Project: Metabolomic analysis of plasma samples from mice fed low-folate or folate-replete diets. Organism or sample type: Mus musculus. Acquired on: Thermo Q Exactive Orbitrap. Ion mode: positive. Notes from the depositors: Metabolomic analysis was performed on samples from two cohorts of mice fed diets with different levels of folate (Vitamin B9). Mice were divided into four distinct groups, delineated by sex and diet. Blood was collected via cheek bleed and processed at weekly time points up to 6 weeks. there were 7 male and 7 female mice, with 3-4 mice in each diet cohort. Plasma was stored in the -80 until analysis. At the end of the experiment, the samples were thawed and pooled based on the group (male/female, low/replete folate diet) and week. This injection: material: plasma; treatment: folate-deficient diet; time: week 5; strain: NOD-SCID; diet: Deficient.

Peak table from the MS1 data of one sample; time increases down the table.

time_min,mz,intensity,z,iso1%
9.84,679.793,3.5e5,-,-
9.84,683.178,3.0e5,-,-
9.84,826.163,2.7e5,-,-
9.84,824.325,2.6e5,-,-
9.84,743.772,2.4e5,-,-
9.84,652.212,2.1e5,-,-
9.86,126.103,7.7e5,-,-
9.86,787.661,4.9e5,-,-
9.86,751.495,4.5e5,-,-
9.86,782.009,4.4e5,-,-
9.86,787.814,4.3e5,-,-
9.86,651.555,3.6e5,-,-
9.86,152.128,2.6e5,-,-
9.86,279.159,2.6e5,-,-
9.88,192.024,4.4e5,-,-
9.88,685.179,3.5e5,-,-
9.88,835.602,3.1e5,-,-
9.88,149.057,2.8e5,-,-
9.88,107.065,2.6e5,-,-
9.88,145.986,2.3e5,-,-
9.88,215.094,2.2e5,-,-
9.88,202.180,2.0e5,-,-
9.90,159.082,4.7e5,-,-
9.90,392.287,4.1e5,-,-
9.90,676.264,3.8e5,-,-
9.90,781.559,3.7e5,-,-
9.90,159.069,3.7e5,-,-
9.90,176.110,3.6e5,-,-
9.90,89.055,3.5e5,-,-
9.90,853.307,3.3e5,-,-
9.90,714.280,3.1e5,-,-
9.90,176.094,3.0e5,-,-
9.90,172.116,1.8e5,-,-
9.92,200.103,6.2e5,-,-
9.92,676.082,5.6e5,-,-
9.92,160.074,4.8e5,-,-
9.92,791.268,4.4e5,-,-
9.92,681.859,3.9e5,-,-
9.92,409.172,3.8e5,-,-
9.92,625.288,3.8e5,-,-
9.92,676.035,2.9e5,-,-
9.92,155.107,2.8e5,-,-
9.92,791.048,2.6e5,-,-
9.92,653.694,2.2e5,-,-
9.92,199.082,1.9e5,-,-
9.94,141.066,6.7e5,-,-
9.94,373.180,6.4e5,-,-
9.94,387.190,5.7e5,-,-
9.94,750.392,5.5e5,-,-
9.94,652.431,4.0e5,-,-
9.94,625.204,3.7e5,-,-
9.94,351.198,3.3e5,-,-
9.94,681.995,3.2e5,-,-
9.94,262.051,2.8e5,-,-
9.94,714.469,2.5e5,-,-
9.94,181.058,2.1e5,-,-
9.94,237.911,1.9e5,-,-
9.96,781.711,7.6e5,-,-
9.96,70.065,7.4e5,-,-
9.96,177.100,6.6e5,-,-
9.96,130.098,4.9e5,-,-
9.96,751.596,4.5e5,-,-
9.96,652.257,4.2e5,-,-
9.96,715.663,4.2e5,-,-
9.96,823.118,3.6e5,-,-
9.96,683.406,3.6e5,-,-
9.96,868.680,3.2e5,-,-
9.96,158.092,2.6e5,-,-
9.96,706.894,2.3e5,-,-
9.98,744.774,6.9e5,-,-
9.98,114.055,6.4e5,-,-
9.98,133.097,5.9e5,-,-
9.98,714.234,4.2e5,-,-
9.98,246.145,4.0e5,-,-
9.98,708.182,3.5e5,-,-
9.98,123.964,2.0e5,-,-
10.00,676.173,6.8e5,-,-
10.00,714.326,4.3e5,-,-
10.00,111.055,1.9e5,-,-
10.02,710.921,5.3e5,-,-
10.02,750.440,3.5e5,-,-
10.02,782.723,2.7e5,-,-
10.04,750.296,6.7e5,-,-
10.04,710.784,5.9e5,-,-
10.04,708.467,4.6e5,-,-
10.04,823.012,4.5e5,-,-
10.04,681.949,3.0e5,-,-
10.04,327.008,2.5e5,-,-
10.04,212.013,1.5e5,-,-
10.04,105.954,1.4e5,-,-
10.06,743.639,3.7e5,-,-
10.06,711.011,3.7e5,-,-
10.06,680.054,3.7e5,-,-
10.06,285.119,3.5e5,-,-
10.06,184.058,3.4e5,-,-
10.08,679.967,3.7e5,-,-
10.08,853.621,2.5e5,-,-
10.08,92.046,2.4e5,-,-
10.08,357.122,2.2e5,-,-
10.10,744.489,6.8e5,-,-
